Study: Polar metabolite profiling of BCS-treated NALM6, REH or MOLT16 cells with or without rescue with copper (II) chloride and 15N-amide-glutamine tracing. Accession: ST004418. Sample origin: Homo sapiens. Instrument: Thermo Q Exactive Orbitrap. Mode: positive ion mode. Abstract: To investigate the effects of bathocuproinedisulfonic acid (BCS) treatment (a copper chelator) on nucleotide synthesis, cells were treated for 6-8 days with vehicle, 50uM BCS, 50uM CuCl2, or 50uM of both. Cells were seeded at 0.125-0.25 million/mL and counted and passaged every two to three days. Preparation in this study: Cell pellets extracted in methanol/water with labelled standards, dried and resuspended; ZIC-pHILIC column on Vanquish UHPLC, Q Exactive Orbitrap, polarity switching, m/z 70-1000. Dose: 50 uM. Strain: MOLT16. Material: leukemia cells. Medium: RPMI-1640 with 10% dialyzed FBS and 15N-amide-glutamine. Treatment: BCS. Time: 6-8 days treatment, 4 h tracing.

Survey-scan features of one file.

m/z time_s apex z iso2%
245.193 380 1.1e5 - -
557.034 380 1.1e5 - -
226.071 380 9.3e4 - -
218.175 380 7.9e4 - -
72.044 381 4.3e5 - -
130.159 381 3.1e5 - -
339.025 381 1.9e5 - -
134.118 381 1.5e5 - -
193.054 381 1.4e5 - -
200.184 381 1.4e5 - -
122.070 381 1.2e5 - -
466.906 381 1.1e5 - -
283.078 381 9.0e4 - -
91.058 381 7.5e4 - -
131.082 383 5.9e5 - -
428.082 383 3.1e5 - -
74.060 383 2.5e5 - -
410.072 383 1.7e5 - -
156.079 383 1.3e5 - -
276.195 383 1.2e5 - -
358.367 383 1.1e5 - -
240.050 383 1.0e5 - -
302.067 383 1.0e5 - -
184.007 383 9.1e4 - -
319.065 384 9.3e5 - -
129.105 384 3.3e5 - -
273.107 384 1.4e5 - -
720.586 384 1.1e5 - -
172.142 384 1.1e5 - -
103.052 384 9.7e4 - -
440.055 384 8.9e4 - -
167.045 384 8.3e4 - -
119.082 386 6.0e5 - -
114.055 386 1.4e5 - -
255.097 386 1.3e5 - -
120.070 386 1.2e5 - -
194.085 386 9.3e4 - -
182.191 386 7.7e4 - -
140.071 386 7.4e4 - -
325.102 386 7.0e4 - -
255.061 386 6.8e4 - -
143.082 387 7.1e5 - -
102.052 387 1.4e5 - -
170.118 387 1.3e5 - -
338.088 387 1.3e5 - -
123.055 388 4.3e5 - -
331.112 388 3.1e5 - -
502.244 388 1.1e5 - -
182.068 388 9.9e4 - -
501.002 388 8.8e4 - -
189.087 390 4.8e5 - -
196.061 390 4.6e5 - -
102.057 390 2.1e5 - -
199.072 390 1.7e5 - -
102.058 390 1.4e5 - -
320.068 390 1.3e5 - -
167.034 390 1.2e5 - -
128.107 390 1.1e5 - -
211.170 390 7.6e4 - -
262.091 391 7.9e5 1 -
197.045 391 1.3e5 - -
151.097 391 9.7e4 - -
304.113 391 8.8e4 - -
121.063 391 8.8e4 - -
297.133 393 8.8e4 - -
82.053 393 7.9e4 - -
384.294 393 7.7e4 - -
459.975 394 2.0e5 - -
178.050 394 1.5e5 - -
142.098 394 1.0e5 - -
304.050 394 1.0e5 - -
492.986 394 7.8e4 - -
212.056 396 5.6e5 - -
177.087 396 3.3e5 - -
120.070 396 1.9e5 - -
787.599 396 1.1e5 - -
818.928 397 1.5e5 - -
172.116 397 9.8e4 - -
319.093 397 8.0e4 - -
420.955 399 5.9e5 - -
691.992 399 1.5e5 - -
205.082 399 1.2e5 - -
194.045 399 9.2e4 - -
832.903 399 9.1e4 - -
123.041 399 9.1e4 - -
226.090 399 8.5e4 - -
152.057 400 4.4e5 - -
239.139 400 3.8e5 1 -
185.045 400 1.1e5 - -
142.123 400 7.1e4 - -
380.090 402 4.8e5 1 -
561.073 402 2.6e5 - -
830.904 402 2.2e5 - -
345.085 402 1.6e5 - -
384.085 402 1.2e5 - -
506.257 402 6.8e4 - -
817.930 403 4.4e5 - -
128.144 403 1.5e5 - -
365.090 403 1.2e5 - -
90.659 403 8.7e4 - -
101.116 403 8.5e4 - -
290.268 403 7.3e4 - -
197.056 404 4.4e5 - -
90.547 404 2.6e5 - -
218.066 404 2.6e5 - -
128.034 404 2.5e5 - -
180.051 404 1.6e5 - -
591.084 404 1.0e5 - -
216.070 404 9.9e4 - -
255.061 404 7.6e4 - -
240.069 404 7.2e4 - -
279.090 404 6.9e4 - -
460.042 406 4.3e5 1 -
178.123 406 2.6e5 - -
320.107 406 7.2e4 - -
188.129 406 6.8e4 - -
493.120 407 6.0e5 1 -
341.046 407 1.4e5 - -
522.082 407 1.2e5 - -
518.257 407 7.2e4 - -
256.175 407 6.9e4 - -
496.939 409 1.5e5 - -
200.103 409 1.2e5 - -
127.039 409 8.9e4 - -
164.067 409 7.1e4 - -
134.081 410 1.4e5 - -
203.139 410 1.3e5 - -
852.883 412 2.7e5 1 -
410.100 412 1.1e5 - -
150.076 412 1.1e5 - -
163.072 412 9.3e4 - -
300.068 413 4.1e5 - -
630.046 413 2.2e5 - -
437.079 413 2.2e5 - -
400.105 413 8.8e4 - -
231.110 415 3.4e5 - -
182.045 415 2.2e5 - -
232.042 415 1.3e5 - -
252.047 415 1.3e5 - -
467.090 415 8.1e4 - -
836.908 416 8.5e5 1 23
202.119 416 4.5e5 - -
161.092 416 2.7e5 - -
102.128 416 1.7e5 - -
854.880 416 9.7e4 - -
302.015 416 7.2e4 - -
234.076 418 2.7e5 - -
550.078 418 8.1e4 - -
336.139 418 8.1e4 - -
602.001 418 7.7e4 - -
397.144 419 5.4e5 - -
349.123 419 1.5e5 - -
456.917 419 8.9e4 - -
102.091 419 7.4e4 - -
132.095 421 2.0e5 - -
90.091 421 1.8e5 - -
445.382 421 7.9e4 - -
77.091 422 8.6e5 - -
72.081 422 6.1e5 - -
124.087 422 2.9e5 - -
168.077 422 1.7e5 - -
302.242 422 1.4e5 - -
337.103 422 1.2e5 - -
349.140 422 8.5e4 - -
408.112 422 7.8e4 - -
440.942 424 3.6e5 - -
367.133 424 1.4e5 - -
223.043 424 8.4e4 - -
156.077 424 8.2e4 - -
146.062 424 7.4e4 - -
184.108 425 5.9e5 - -
244.080 425 3.4e5 - -
224.039 425 3.1e5 - -
804.940 425 2.4e5 1 -
413.140 425 2.3e5 - -
381.149 425 6.8e4 - -
103.039 426 5.4e5 - -
436.141 426 4.2e5 - -
247.109 426 2.9e5 - -
206.078 426 1.9e5 - -
518.257 426 8.5e4 - -
113.108 426 7.1e4 - -
189.196 426 7.0e4 - -
220.094 428 3.3e5 - -
444.379 428 2.8e5 - -
408.970 428 2.2e5 - -
721.503 428 1.9e5 - -
309.068 428 1.6e5 - -
161.165 428 1.1e5 - -
513.086 428 8.8e4 - -
205.191 428 6.8e4 - -
295.052 429 5.8e5 - -
181.029 429 3.8e5 - -
120.061 429 2.0e5 - -
124.024 429 1.8e5 - -
146.165 429 1.5e5 - -
393.149 429 1.4e5 - -
267.058 429 1.2e5 - -
173.201 431 3.1e5 - -
461.358 431 2.2e5 - -
345.139 431 2.1e5 - -
140.002 431 1.5e5 - -
417.113 432 5.4e5 - -
243.110 432 5.1e5 - -
224.103 432 3.4e5 - -
350.058 432 3.2e5 - -
166.098 432 3.0e5 - -
268.092 432 2.4e5 - -
327.081 432 2.3e5 - -
380.107 432 2.1e5 - -
504.071 432 2.0e5 - -
183.062 432 1.8e5 - -
342.091 432 1.8e5 - -
383.101 432 1.8e5 - -
323.086 432 1.7e5 - -
205.118 432 1.5e5 - -
123.097 432 1.4e5 - -
298.102 432 1.4e5 - -
370.123 432 1.3e5 - -
214.032 434 7.8e5 - -
311.107 434 6.7e5 - -
361.123 434 6.5e5 - -
653.102 434 5.6e5 1 -
328.076 434 5.6e5 - -
199.072 434 5.5e5 - -
386.118 434 5.2e5 - -
286.102 434 5.2e5 - -
121.040 434 5.1e5 - -
306.117 434 5.0e5 - -
317.096 434 4.8e5 - -
186.040 434 4.8e5 - -
298.052 434 4.6e5 - -
143.045 434 4.0e5 - -
329.096 434 3.6e5 - -
296.086 434 3.4e5 - -
470.140 434 3.3e5 - -
116.066 434 3.3e5 - -
313.065 434 3.2e5 - -
521.097 434 3.0e5 - -
125.035 434 2.9e5 - -
308.096 434 2.7e5 - -
369.091 434 2.7e5 - -
447.135 434 2.6e5 - -
258.072 434 2.5e5 - -
190.084 434 2.5e5 - -
373.086 434 2.5e5 - -
316.112 434 2.4e5 - -
160.133 434 2.2e5 - -
772.063 434 2.2e5 - -
299.085 434 2.2e5 - -
272.087 434 2.1e5 - -
476.036 434 2.1e5 - -
261.144 434 2.1e5 - -
468.124 434 2.0e5 - -
441.160 434 2.0e5 - -
540.093 434 1.9e5 - -
388.133 434 1.9e5 - -
401.081 434 1.8e5 - -
416.129 434 1.7e5 - -
289.114 434 1.6e5 - -
164.092 434 1.6e5 - -
547.129 434 1.6e5 - -
366.089 434 1.6e5 - -
228.098 434 1.6e5 - -
88.022 434 1.5e5 - -
179.082 434 1.4e5 - -
371.107 434 1.4e5 - -
227.103 434 1.4e5 - -
346.123 434 1.4e5 - -
171.040 434 1.4e5 - -
209.092 434 1.3e5 - -
121.063 434 1.3e5 - -
188.092 434 1.2e5 - -
213.087 435 9.0e5 - -
371.053 435 8.5e5 - -
325.063 435 7.7e5 - -
149.071 435 7.5e5 - -
201.051 435 7.2e5 - -
377.117 435 7.0e5 - -
454.054 435 6.5e5 1 -
176.038 435 6.4e5 - -
109.040 435 6.3e5 - -
399.102 435 6.1e5 - -
353.118 435 4.3e5 - -
190.108 435 4.2e5 - -
307.112 435 3.9e5 - -
455.090 435 3.5e5 - -
264.071 435 3.5e5 - -
367.004 435 3.4e5 - -
357.091 435 3.4e5 - -
375.102 435 3.3e5 - -
158.027 435 3.3e5 - -
391.134 435 3.0e5 - -
457.064 435 2.9e5 - -
328.112 435 2.8e5 - -
559.996 435 2.5e5 - -
373.123 435 2.5e5 - -
297.107 435 2.1e5 - -
395.128 435 2.0e5 - -
240.050 435 2.0e5 - -
140.034 435 2.0e5 - -
255.061 435 2.0e5 - -
301.102 435 1.9e5 - -
310.066 435 1.9e5 - -
122.089 435 1.8e5 - -
181.061 435 1.8e5 - -
412.097 435 1.8e5 - -
242.113 435 1.6e5 - -
95.060 435 1.5e5 - -
121.076 435 1.5e5 - -
277.054 435 1.5e5 - -
285.118 435 1.4e5 - -
88.112 435 1.4e5 - -
327.117 435 1.4e5 - -
168.069 435 1.4e5 - -
354.102 435 1.3e5 - -
163.112 435 1.3e5 - -
368.107 435 1.3e5 - -
158.093 435 1.2e5 - -
334.075 435 1.2e5 - -
314.097 435 1.2e5 - -
424.080 435 1.2e5 - -
314.086 435 1.1e5 - -
409.084 437 9.6e5 1 -
413.081 437 9.6e5 1 -
184.061 437 8.4e5 - -
121.081 437 7.6e5 - -
272.076 437 7.0e5 - -
385.086 437 6.5e5 1 -
341.096 437 4.1e5 - -
340.112 437 3.7e5 - -
325.102 437 3.1e5 - -
244.092 437 2.9e5 - -
391.097 437 2.8e5 - -
515.060 437 2.8e5 - -
427.097 437 2.7e5 - -
329.060 437 2.2e5 - -
272.123 437 2.1e5 - -
317.085 437 2.0e5 - -
151.050 437 1.7e5 - -
356.107 437 1.7e5 - -
200.056 437 1.7e5 - -
304.113 437 1.6e5 - -
218.085 437 1.6e5 - -
151.087 437 1.5e5 - -
482.086 437 1.5e5 - -
414.113 437 1.5e5 - -
590.100 437 1.4e5 - -
311.086 437 1.2e5 - -
517.130 437 1.2e5 - -
177.066 437 1.2e5 - -
150.055 437 1.1e5 - -
262.102 437 1.0e5 - -
274.079 438 5.6e5 - -
538.005 438 4.6e5 - -
137.035 438 3.4e5 - -
154.050 438 2.6e5 - -
233.065 438 2.6e5 - -
421.144 438 2.3e5 - -
121.088 438 1.7e5 - -
205.082 438 1.5e5 - -
120.062 438 1.4e5 - -
374.118 438 1.3e5 - -
378.101 438 1.1e5 - -
261.071 438 1.1e5 - -
139.087 438 9.1e4 - -
222.116 438 9.0e4 - -
278.099 440 8.4e5 - -
155.045 440 7.9e5 - -
425.139 440 5.1e5 - -
241.154 440 4.2e5 - -
146.027 440 2.8e5 - -
165.066 440 2.7e5 - -
328.063 440 2.6e5 - -
434.128 440 2.5e5 - -
116.066 441 5.8e5 - -
174.076 441 3.7e5 - -
438.123 441 2.3e5 - -
336.091 441 1.3e5 - -
554.105 441 1.2e5 - -
320.077 443 3.9e5 - -
333.128 443 3.4e5 - -
302.097 443 2.1e5 - -
383.053 443 2.0e5 - -
157.097 443 1.7e5 - -
326.106 443 1.5e5 - -
118.077 443 1.4e5 - -
359.253 443 1.3e5 - -
175.072 444 6.2e5 - -
372.138 444 4.6e5 - -
345.128 444 2.3e5 - -
116.074 445 5.9e5 - -
279.058 445 4.8e5 - -
211.071 445 4.4e5 - -
290.086 445 4.0e5 - -
194.103 445 2.7e5 - -
189.124 445 1.6e5 - -
113.071 445 1.1e5 - -
293.086 445 1.1e5 - -
111.092 445 9.7e4 - -
